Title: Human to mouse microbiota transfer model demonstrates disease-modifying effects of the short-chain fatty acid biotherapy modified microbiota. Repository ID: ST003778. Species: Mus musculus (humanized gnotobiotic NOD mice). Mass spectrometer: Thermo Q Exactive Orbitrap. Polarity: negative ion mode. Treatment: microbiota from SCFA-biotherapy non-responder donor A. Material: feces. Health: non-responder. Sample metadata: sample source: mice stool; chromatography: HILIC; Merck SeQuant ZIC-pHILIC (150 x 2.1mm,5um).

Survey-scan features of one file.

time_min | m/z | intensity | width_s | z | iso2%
3.12 | 466.3069 | 8.4e6 | 17 | - | -
3.12 | 493.3349 | 5.6e6 | 15 | 1 | -
3.12 | 491.3192 | 2.6e6 | 14 | - | -
3.14 | 477.3038 | 3.6e6 | 16 | 1 | -
3.14 | 479.3187 | 3.0e6 | 17 | 1 | -
3.17 | 465.3037 | 2.7e7 | 16 | - | -
3.17 | 507.3134 | 5.7e6 | 16 | 1 | -
3.19 | 593.4776 | 4.1e6 | 17 | 1 | -
3.20 | 106.0409 | 4.5e6 | 5 | - | -
3.23 | 481.2984 | 6.2e6 | 15 | - | -
3.23 | 567.4620 | 3.8e6 | 16 | 1 | -
3.23 | 509.3280 | 3.3e6 | 17 | - | -
3.25 | 355.2851 | 1.2e7 | 35 | - | -
3.26 | 331.2640 | 5.4e6 | 33 | - | -
3.28 | 279.2921 | 4.0e6 | 4 | - | -
3.28 | 281.3081 | 2.8e6 | 4 | - | -
3.28 | 445.3317 | 2.7e6 | 11 | - | -
3.29 | 283.2655 | 6.0e7 | 53 | - | -
3.29 | 265.1478 | 5.8e6 | 19 | - | -
3.29 | 523.3052 | 2.8e6 | 11 | - | -
3.31 | 309.2797 | 1.8e7 | 37 | - | -
3.31 | 356.2887 | 3.4e6 | 15 | - | -
3.32 | 307.2643 | 7.7e6 | 41 | - | -
3.32 | 509.2878 | 6.3e6 | 34 | - | -
3.32 | 295.2638 | 5.1e6 | 24 | - | -
3.32 | 467.2764 | 2.7e6 | 7 | - | -
3.34 | 495.3099 | 3.4e6 | 12 | - | -
3.35 | 284.2678 | 1.4e7 | 40 | - | -
3.35 | 293.1766 | 3.5e6 | 10 | - | -
3.37 | 329.2490 | 2.5e7 | 33 | 1 | -
3.37 | 311.1684 | 3.2e6 | 12 | - | -
3.38 | 281.2484 | 1.1e9 | 48 | 1 | -
3.38 | 327.2328 | 1.2e8 | 36 | 1 | -
3.38 | 301.2171 | 3.4e7 | 33 | 1 | -
3.38 | 269.2487 | 9.5e6 | 34 | - | -
3.38 | 268.2364 | 5.3e6 | 25 | - | -
3.38 | 310.2831 | 5.3e6 | 28 | - | -
3.38 | 265.2169 | 4.2e6 | 32 | - | -
3.38 | 325.1839 | 2.8e6 | 21 | - | -
3.40 | 279.2326 | 2.2e9 | 46 | 1 | -
3.40 | 303.2328 | 7.1e7 | 34 | 1 | -
3.40 | 305.2487 | 2.4e7 | 35 | 1 | -
3.40 | 453.2622 | 3.4e6 | 11 | - | -
3.40 | 311.2951 | 3.3e6 | 10 | - | -
3.41 | 281.2158 | 8.0e6 | 32 | - | -
3.41 | 483.2719 | 7.2e6 | 34 | - | -
3.41 | 557.4565 | 5.2e6 | 14 | - | -
3.41 | 281.1973 | 4.8e6 | 35 | - | -
3.41 | 281.2899 | 4.1e6 | 30 | - | -
3.41 | 92.0653 | 2.9e6 | 20 | - | -
3.43 | 279.2008 | 1.9e7 | 27 | - | -
3.43 | 561.4874 | 1.5e7 | 19 | 1 | -
3.44 | 279.2583 | 9.8e6 | 14 | - | -
3.44 | 635.5226 | 6.9e6 | 22 | - | -
3.44 | 535.4722 | 4.7e6 | 22 | - | -
3.46 | 187.0974 | 5.6e6 | 24 | - | -
3.47 | 255.2327 | 3.9e8 | 44 | 1 | -
3.47 | 277.2171 | 3.6e8 | 41 | 1 | -
3.47 | 253.2171 | 9.7e7 | 35 | - | -
3.47 | 559.4722 | 1.6e7 | 23 | 1 | -
3.47 | 343.2275 | 6.5e6 | 28 | - | -
3.47 | 493.2931 | 6.5e6 | 41 | - | -
3.47 | 211.1338 | 6.1e6 | 52 | - | -
3.47 | 563.5015 | 6.0e6 | 23 | - | -
3.47 | 314.1193 | 4.7e6 | 19 | - | -
3.47 | 486.2599 | 4.6e6 | 25 | - | -
3.47 | 251.2015 | 4.5e6 | 22 | - | -
3.47 | 275.2019 | 3.9e6 | 14 | - | -
3.49 | 293.2119 | 2.5e7 | 20 | 1 | -
3.50 | 279.2648 | 1.7e7 | 37 | - | -
3.50 | 633.5086 | 1.0e7 | 33 | - | -
3.52 | 241.2171 | 1.5e8 | 35 | 1 | 2
3.52 | 299.2591 | 4.7e7 | 27 | 1 | -
3.52 | 267.2328 | 2.1e7 | 43 | - | -
3.52 | 254.2205 | 1.8e7 | 38 | - | -
3.52 | 257.2390 | 8.8e6 | 33 | - | -
3.52 | 315.1272 | 7.6e6 | 19 | - | -
3.52 | 497.2922 | 4.5e6 | 25 | - | -
3.52 | 239.2015 | 4.5e6 | 12 | - | -
3.52 | 327.2130 | 3.8e6 | 11 | - | -
3.53 | 453.2621 | 5.3e6 | 7 | - | -
3.55 | 298.2465 | 2.2e7 | 25 | - | -
3.55 | 289.1279 | 1.7e7 | 71 | - | -
3.55 | 469.2560 | 5.6e6 | 30 | - | -
3.55 | 467.2762 | 4.4e6 | 18 | - | -
3.55 | 269.2120 | 4.3e6 | 15 | - | -
3.56 | 295.2276 | 6.1e7 | 28 | 1 | -
3.56 | 227.2014 | 4.5e7 | 22 | 1 | -
3.56 | 634.5115 | 4.2e6 | 32 | - | -
3.58 | 226.1119 | 5.5e6 | 14 | - | -
3.58 | 369.2641 | 3.9e6 | 37 | - | -
3.58 | 551.3028 | 3.3e6 | 5 | - | -
3.58 | 259.2065 | 2.9e6 | 28 | - | -
3.59 | 279.1912 | 8.7e6 | 25 | - | -
3.59 | 289.6297 | 8.4e6 | 18 | - | -
3.59 | 254.1251 | 2.9e6 | 6 | - | -
3.59 | 325.2377 | 2.8e6 | 29 | - | -
3.61 | 297.2432 | 9.4e7 | 23 | - | -
3.61 | 199.1702 | 1.7e7 | 14 | 1 | -
3.61 | 279.2585 | 8.2e6 | 24 | - | -
3.62 | 271.2278 | 1.6e7 | 17 | 1 | -
3.62 | 279.1835 | 9.6e6 | 8 | - | -
3.62 | 322.1166 | 7.9e6 | 23 | - | -
3.62 | 309.2067 | 6.5e6 | 30 | - | -
3.62 | 579.2627 | 3.3e6 | 14 | - | -
3.62 | 309.2227 | 3.1e6 | 24 | - | -
3.62 | 486.2250 | 2.8e6 | 15 | - | -
3.64 | 488.2751 | 7.9e6 | 20 | 1 | -
3.64 | 320.2280 | 4.5e6 | 28 | - | -
3.64 | 316.6358 | 3.2e6 | 30 | - | -
3.65 | 311.2224 | 1.5e7 | 50 | 1 | -
3.65 | 685.3602 | 3.2e6 | 20 | - | -
3.67 | 293.1763 | 4.8e6 | 30 | - | -
3.67 | 553.3184 | 3.2e6 | 30 | - | -
3.68 | 313.2382 | 8.5e7 | 18 | 1 | -
3.68 | 483.3107 | 8.1e6 | 46 | - | -
3.68 | 285.2427 | 3.2e6 | 17 | - | -
3.70 | 281.1303 | 5.9e7 | 20 | 2 | -
3.71 | 255.1328 | 1.0e7 | 16 | - | -
3.71 | 486.3299 | 4.7e6 | 37 | - | -
3.71 | 433.3315 | 3.4e6 | 20 | - | -
3.71 | 469.3313 | 2.8e6 | 33 | - | -
3.73 | 323.1241 | 7.0e6 | 16 | 2 | -
3.73 | 353.2693 | 6.4e6 | 69 | - | -
3.73 | 316.1347 | 5.7e6 | 25 | - | -
3.73 | 377.2322 | 3.1e6 | 14 | - | -
3.74 | 322.2432 | 4.0e6 | 20 | - | -
3.74 | 349.2155 | 3.1e6 | 17 | - | -
3.76 | 315.2549 | 9.5e6 | 24 | - | -
3.76 | 563.2670 | 6.6e6 | 22 | - | -
3.76 | 255.6345 | 4.6e6 | 15 | - | -
3.76 | 171.1389 | 3.6e6 | 15 | - | -
3.76 | 524.2999 | 2.6e6 | 33 | - | -
3.79 | 496.2684 | 2.9e6 | 27 | - | -
3.80 | 179.0911 | 6.8e6 | 22 | 2 | -
3.80 | 279.2934 | 4.0e6 | 5 | - | -
3.80 | 484.3140 | 3.3e6 | 30 | - | -
3.80 | 349.6919 | 2.6e6 | 17 | - | -
3.82 | 531.2991 | 5.6e6 | 23 | - | -
3.82 | 482.2521 | 4.9e6 | 27 | - | -
3.83 | 500.3092 | 3.2e6 | 19 | - | -
3.85 | 324.2176 | 4.4e6 | 12 | - | -
3.85 | 583.2777 | 3.1e6 | 24 | - | -
3.86 | 359.1896 | 5.8e6 | 22 | 1 | -
3.88 | 594.2767 | 2.8e6 | 6 | - | -
3.90 | 157.1232 | 1.6e7 | 14 | 1 | -
3.90 | 485.3266 | 1.2e7 | 52 | - | -
3.90 | 247.1624 | 3.2e6 | 25 | - | -
3.91 | 281.2897 | 2.6e6 | 7 | - | -
3.93 | 471.3470 | 5.4e6 | 66 | - | -
3.96 | 279.1729 | 4.5e6 | 9 | - | -
3.99 | 279.1822 | 8.3e6 | 12 | - | -
4.00 | 287.2227 | 6.2e6 | 14 | - | -
4.00 | 155.1077 | 4.6e6 | 15 | - | -
4.00 | 476.2771 | 3.0e6 | 26 | - | -
4.02 | 298.1167 | 3.0e6 | 27 | - | -
4.03 | 282.6398 | 2.6e7 | 49 | - | -
4.03 | 565.2830 | 1.0e7 | 48 | - | -
4.05 | 143.1076 | 2.7e6 | 15 | - | -
4.06 | 280.2626 | 4.3e6 | 53 | - | -
4.09 | 282.1382 | 7.7e7 | 52 | - | -
4.09 | 290.1358 | 4.4e7 | 51 | - | -
4.09 | 329.2324 | 2.0e7 | 20 | 1 | -
4.09 | 297.1129 | 1.2e7 | 47 | - | -
4.09 | 566.2862 | 3.7e6 | 43 | - | -
4.11 | 331.2485 | 1.1e7 | 15 | 1 | -
4.11 | 556.3249 | 5.8e6 | 42 | - | -
4.11 | 325.2018 | 2.9e6 | 53 | - | -
4.11 | 443.2183 | 2.7e6 | 24 | - | -
4.12 | 375.1844 | 4.6e6 | 22 | - | -
4.14 | 264.1380 | 3.4e6 | 14 | - | -
4.15 | 290.6374 | 1.6e7 | 48 | 2 | -
4.17 | 403.2696 | 8.7e6 | 20 | 1 | -
4.18 | 594.2778 | 3.1e6 | 29 | - | -
4.21 | 487.3422 | 1.8e7 | 41 | - | -
4.21 | 339.1559 | 1.4e7 | 34 | 1 | -
4.23 | 255.1605 | 2.8e6 | 6 | - | -
4.24 | 297.6728 | 4.2e6 | 29 | - | -
4.26 | 439.2653 | 7.0e6 | 41 | - | -
4.26 | 424.2467 | 5.5e6 | 34 | - | -
4.26 | 579.2656 | 2.7e6 | 49 | - | -
4.27 | 296.1634 | 4.3e6 | 20 | - | -
4.27 | 277.1567 | 3.4e6 | 21 | - | -
4.27 | 279.2837 | 3.2e6 | 22 | - | -
4.27 | 279.1729 | 2.8e6 | 8 | - | -
4.29 | 297.1711 | 1.1e7 | 33 | 1 | -
4.30 | 474.3665 | 2.7e6 | 38 | - | -
4.32 | 457.3682 | 2.8e7 | 61 | - | -
4.33 | 452.2779 | 2.0e7 | 47 | 1 | -
4.33 | 263.1299 | 6.0e6 | 30 | - | -
4.33 | 595.3491 | 3.2e6 | 18 | - | -
4.35 | 279.1915 | 2.9e6 | 17 | - | -
4.35 | 281.2807 | 2.9e6 | 15 | - | -
4.36 | 438.2621 | 3.1e7 | 39 | - | -
4.36 | 458.3716 | 1.1e7 | 54 | - | -
4.36 | 391.2859 | 7.5e6 | 27 | - | -
4.39 | 279.2744 | 2.9e6 | 14 | - | -
4.42 | 605.4052 | 4.7e6 | 33 | - | -
4.44 | 250.1536 | 4.8e6 | 12 | - | -
4.45 | 488.3456 | 5.8e6 | 42 | - | -
4.50 | 243.1711 | 6.5e6 | 24 | - | -
4.50 | 480.3107 | 3.1e6 | 45 | - | -
4.56 | 405.2643 | 1.5e7 | 32 | - | -
4.56 | 241.0870 | 6.9e6 | 24 | - | -
4.56 | 393.2273 | 4.6e6 | 44 | - | -
4.56 | 503.3363 | 4.0e6 | 36 | - | -
4.56 | 573.2721 | 4.0e6 | 14 | - | -
4.57 | 473.3627 | 7.7e6 | 38 | - | -
4.57 | 941.5095 | 4.5e6 | 18 | - | -
4.57 | 489.3548 | 2.9e6 | 43 | - | -
4.59 | 251.0560 | 6.4e6 | 9 | - | -
4.59 | 187.0882 | 4.7e6 | 22 | - | -
4.60 | 581.2787 | 4.1e6 | 57 | - | -
4.60 | 182.0458 | 3.4e6 | 6 | - | -
4.60 | 440.2669 | 2.6e6 | 40 | - | -
4.62 | 514.2836 | 1.7e7 | 34 | 1 | -
4.62 | 456.2349 | 7.0e6 | 13 | 1 | -
4.63 | 229.1554 | 4.7e6 | 10 | - | -
4.63 | 619.2969 | 4.3e6 | 21 | 1 | -
4.63 | 399.1926 | 3.2e6 | 6 | - | -
4.65 | 471.2413 | 2.4e7 | 11 | 2 | -
4.66 | 406.2674 | 4.2e6 | 31 | - | -
4.66 | 227.1287 | 3.8e6 | 8 | - | -
4.66 | 456.7380 | 3.1e6 | 13 | 2 | -
4.68 | 409.2226 | 9.7e6 | 24 | 1 | -
4.68 | 295.1298 | 5.8e6 | 9 | - | -
4.68 | 943.4903 | 5.1e6 | 10 | 1 | -
4.68 | 367.2122 | 5.0e6 | 23 | - | -
4.68 | 425.2184 | 4.9e6 | 9 | 1 | -
4.68 | 225.1134 | 3.6e6 | 9 | - | -
4.68 | 633.5092 | 2.8e6 | 10 | 1 | -
4.68 | 565.3232 | 2.8e6 | 6 | - | -
4.68 | 429.2489 | 2.6e6 | 6 | - | -
4.68 | 469.2263 | 2.6e6 | 7 | - | -
4.69 | 283.1461 | 3.4e8 | 9 | 2 | -
4.69 | 407.2799 | 1.6e8 | 10 | 1 | 5
4.69 | 249.1496 | 1.1e8 | 9 | 2 | -
4.69 | 567.2993 | 4.9e7 | 6 | 1 | 11
4.69 | 343.2124 | 4.1e7 | 5 | 1 | -
4.69 | 196.0938 | 3.6e7 | 5 | 2 | -
4.69 | 423.2749 | 2.1e7 | 7 | 1 | 7
4.69 | 499.3062 | 2.0e7 | 22 | 1 | -
4.69 | 345.2284 | 1.7e7 | 6 | 1 | -
4.69 | 491.2857 | 1.5e7 | 6 | 1 | -
4.69 | 204.0913 | 1.4e7 | 5 | 2 | -
4.69 | 243.1149 | 1.2e7 | 10 | 2 | -
4.69 | 171.1025 | 1.1e7 | 7 | - | -
4.69 | 273.1707 | 1.0e7 | 5 | 1 | -
4.69 | 458.2760 | 1.0e7 | 5 | 1 | -
4.69 | 427.2336 | 9.4e6 | 5 | 1 | -
4.69 | 327.2170 | 8.8e6 | 10 | 1 | -
4.69 | 195.0858 | 7.0e6 | 6 | 2 | -
4.69 | 258.1553 | 6.7e6 | 7 | - | -
4.69 | 359.2074 | 6.2e6 | 6 | - | -
4.69 | 383.2077 | 6.1e6 | 5 | - | -
4.69 | 421.2591 | 6.1e6 | 5 | 1 | -
4.69 | 472.2442 | 5.4e6 | 11 | - | -
4.69 | 300.1403 | 5.4e6 | 5 | - | -
4.69 | 128.0351 | 5.3e6 | 6 | - | -
4.69 | 637.3085 | 5.3e6 | 7 | - | -
4.69 | 214.6098 | 5.1e6 | 5 | 2 | -
4.69 | 466.2910 | 4.8e6 | 6 | - | -
4.69 | 186.0807 | 4.7e6 | 5 | - | -
4.69 | 385.2233 | 4.5e6 | 9 | - | -
4.69 | 200.5942 | 4.4e6 | 5 | - | -
4.69 | 411.2384 | 4.4e6 | 14 | 1 | -
4.69 | 215.6175 | 4.3e6 | 6 | - | -
4.69 | 341.1966 | 4.2e6 | 7 | - | -
4.69 | 228.6342 | 4.2e6 | 5 | - | -
4.69 | 653.3389 | 3.7e6 | 5 | - | -
4.69 | 203.0835 | 3.7e6 | 7 | - | -
4.69 | 638.3119 | 3.6e6 | 5 | - | -
4.69 | 327.1820 | 3.5e6 | 5 | - | -
4.69 | 162.0229 | 3.5e6 | 5 | - | -
4.69 | 387.2384 | 3.3e6 | 9 | - | -
4.69 | 305.1250 | 3.3e6 | 9 | - | -
4.69 | 654.2983 | 3.3e6 | 14 | 2 | -
4.69 | 349.1403 | 3.3e6 | 6 | - | -
4.69 | 271.1554 | 3.3e6 | 6 | - | -
4.69 | 369.2276 | 3.2e6 | 39 | - | -
4.69 | 478.2492 | 3.1e6 | 13 | - | -
4.69 | 423.2020 | 3.0e6 | 11 | - | -
4.69 | 357.1917 | 3.0e6 | 5 | - | -
4.69 | 298.1331 | 3.0e6 | 9 | - | -
4.69 | 360.2109 | 2.9e6 | 3 | - | -
4.69 | 341.6585 | 2.9e6 | 4 | 2 | -
4.69 | 430.2261 | 2.8e6 | 8 | - | -
4.69 | 411.2032 | 2.8e6 | 6 | - | -
4.69 | 315.1450 | 2.7e6 | 6 | - | -
4.69 | 323.6583 | 2.7e6 | 5 | - | -
4.69 | 347.2434 | 2.6e6 | 5 | - | -
4.71 | 250.1575 | 5.5e7 | 5 | 2 | -
4.71 | 242.1071 | 4.3e7 | 6 | 2 | -
4.71 | 257.1473 | 3.5e7 | 6 | 2 | -
4.71 | 501.3217 | 2.3e7 | 15 | 1 | -
4.71 | 393.1951 | 1.9e7 | 6 | 1 | -
4.71 | 234.1095 | 1.9e7 | 6 | 2 | -
4.71 | 210.1261 | 1.1e7 | 5 | 2 | -
4.71 | 273.1351 | 1.1e7 | 5 | 2 | -
4.71 | 291.1444 | 9.8e6 | 9 | 2 | -
4.71 | 235.1176 | 7.6e6 | 5 | 2 | -
4.71 | 409.1900 | 7.4e6 | 5 | 1 | -
4.71 | 391.1805 | 7.3e6 | 5 | 1 | -
4.71 | 485.2204 | 7.0e6 | 5 | - | -
4.71 | 194.0780 | 6.9e6 | 7 | 2 | -
4.71 | 547.2770 | 6.8e6 | 5 | 1 | -
4.71 | 552.2683 | 6.7e6 | 8 | 2 | -
4.71 | 241.1153 | 5.9e6 | 5 | - | -
4.71 | 239.1289 | 5.3e6 | 5 | - | -
4.71 | 432.2421 | 5.0e6 | 5 | - | -
4.71 | 402.1953 | 4.5e6 | 5 | - | -
4.71 | 389.1636 | 4.2e6 | 6 | - | -
4.71 | 361.2231 | 4.0e6 | 5 | - | -
4.71 | 301.2017 | 2.9e6 | 6 | - | -
4.71 | 150.0973 | 2.9e6 | 5 | - | -
4.71 | 244.6061 | 2.7e6 | 5 | - | -
4.72 | 172.1107 | 4.8e6 | 6 | - | -
4.72 | 258.6566 | 3.8e6 | 5 | - | -
4.97 | 515.2939 | 3.0e6 | 17 | - | -
4.98 | 407.2799 | 2.2e8 | 8 | 1 | 5
4.98 | 248.0927 | 1.0e7 | 11 | 1 | -
4.98 | 243.1713 | 9.2e6 | 6 | 1 | -
5.00 | 242.1071 | 4.1e7 | 6 | 2 | -
5.00 | 250.1575 | 3.0e7 | 9 | 2 | -
5.00 | 255.1238 | 2.1e7 | 8 | 1 | -
5.00 | 491.2858 | 6.6e6 | 10 | 1 | -
5.00 | 485.2199 | 6.5e6 | 6 | 1 | -
5.00 | 204.0912 | 6.2e6 | 7 | - | -
5.00 | 458.2760 | 5.9e6 | 7 | 1 | -
5.00 | 383.2078 | 5.9e6 | 6 | 1 | -
5.00 | 637.3089 | 5.6e6 | 7 | 1 | -
5.00 | 195.0856 | 5.6e6 | 6 | 2 | -
5.00 | 425.2190 | 4.7e6 | 7 | 1 | -
5.00 | 517.3170 | 4.6e6 | 55 | - | -
5.00 | 385.2229 | 4.4e6 | 6 | - | -
5.00 | 389.1641 | 4.3e6 | 6 | - | -
5.00 | 305.1251 | 4.3e6 | 6 | 2 | -
5.00 | 409.1906 | 4.2e6 | 10 | - | -
5.00 | 211.1342 | 4.2e6 | 5 | - | -
5.00 | 203.0835 | 3.2e6 | 7 | - | -
5.00 | 466.2915 | 3.1e6 | 10 | - | -
5.00 | 330.2032 | 3.1e6 | 8 | - | -
5.00 | 315.1438 | 3.1e6 | 6 | - | -
5.00 | 432.2421 | 2.9e6 | 6 | - | -
5.00 | 339.1806 | 2.6e6 | 6 | - | -
5.01 | 423.2750 | 4.2e7 | 6 | 1 | 5
5.01 | 343.2125 | 3.8e7 | 5 | 1 | -
5.01 | 171.1026 | 1.7e7 | 6 | - | -
5.01 | 345.2286 | 1.5e7 | 5 | 1 | -
5.01 | 273.1708 | 1.0e7 | 5 | 1 | -
5.01 | 238.1083 | 9.8e6 | 7 | 1 | -
5.01 | 239.1290 | 8.0e6 | 7 | 1 | -
5.01 | 194.0782 | 7.9e6 | 6 | 2 | -
5.01 | 210.1260 | 7.0e6 | 7 | 2 | -
5.01 | 427.2337 | 7.0e6 | 6 | 1 | -
5.01 | 421.2597 | 6.0e6 | 7 | - | -
5.01 | 172.1111 | 5.7e6 | 5 | - | -
5.01 | 349.1409 | 5.7e6 | 7 | 1 | -
5.01 | 547.2769 | 5.1e6 | 5 | 1 | -
5.01 | 341.1963 | 4.8e6 | 6 | - | -
5.01 | 271.1549 | 3.7e6 | 7 | - | -
5.01 | 357.1917 | 3.6e6 | 7 | 1 | -
5.01 | 196.5958 | 3.2e6 | 5 | - | -
5.01 | 554.2832 | 3.1e6 | 6 | 1 | -
5.01 | 272.0929 | 3.1e6 | 8 | 1 | -
5.01 | 379.2120 | 2.8e6 | 8 | - | -
5.01 | 228.6343 | 2.6e6 | 5 | - | -
5.03 | 243.1149 | 3.7e7 | 8 | 2 | -
5.03 | 258.1550 | 1.3e7 | 6 | 2 | -
5.03 | 359.2071 | 1.0e7 | 6 | 1 | -
5.03 | 229.1555 | 8.2e6 | 8 | 1 | -
5.03 | 273.1350 | 7.8e6 | 5 | 2 | -
5.03 | 401.2177 | 3.4e6 | 7 | - | -
5.03 | 300.1929 | 3.3e6 | 6 | - | -
5.03 | 319.0742 | 2.9e6 | 7 | 2 | -
5.03 | 317.1969 | 2.9e6 | 6 | - | -
5.03 | 327.1813 | 2.7e6 | 7 | - | -
5.03 | 318.1508 | 2.7e6 | 5 | - | -
5.03 | 301.2016 | 2.6e6 | 5 | - | -
5.04 | 295.1299 | 1.3e7 | 7 | 1 | -
5.04 | 361.2232 | 1.0e7 | 7 | 1 | -
5.04 | 487.2367 | 8.0e6 | 19 | 1 | 15
5.04 | 227.1290 | 7.2e6 | 10 | 1 | -
5.04 | 203.1288 | 4.7e6 | 7 | - | -
5.04 | 225.1137 | 3.0e6 | 7 | - | -
5.04 | 393.1669 | 2.7e6 | 7 | - | -
5.07 | 251.0561 | 8.0e6 | 46 | 1 | -
5.07 | 254.1032 | 2.6e6 | 20 | - | -
5.24 | 285.1706 | 1.1e7 | 26 | - | -
5.25 | 236.0563 | 3.3e6 | 27 | 1 | -
5.25 | 182.0458 | 3.2e6 | 45 | - | -
5.38 | 241.0868 | 5.8e6 | 63 | - | -
5.60 | 287.1863 | 9.3e6 | 48 | - | -
5.68 | 323.0770 | 3.5e6 | 92 | - | -
5.80 | 270.0489 | 4.0e6 | 98 | - | -
6.01 | 264.0876 | 5.4e6 | 76 | - | -
6.06 | 101.0607 | 5.0e6 | 133 | - | -
6.07 | 271.0611 | 1.2e7 | 98 | - | -
6.13 | 269.0456 | 2.4e7 | 97 | - | -
7.40 | 106.0409 | 1.0e7 | 4 | - | -
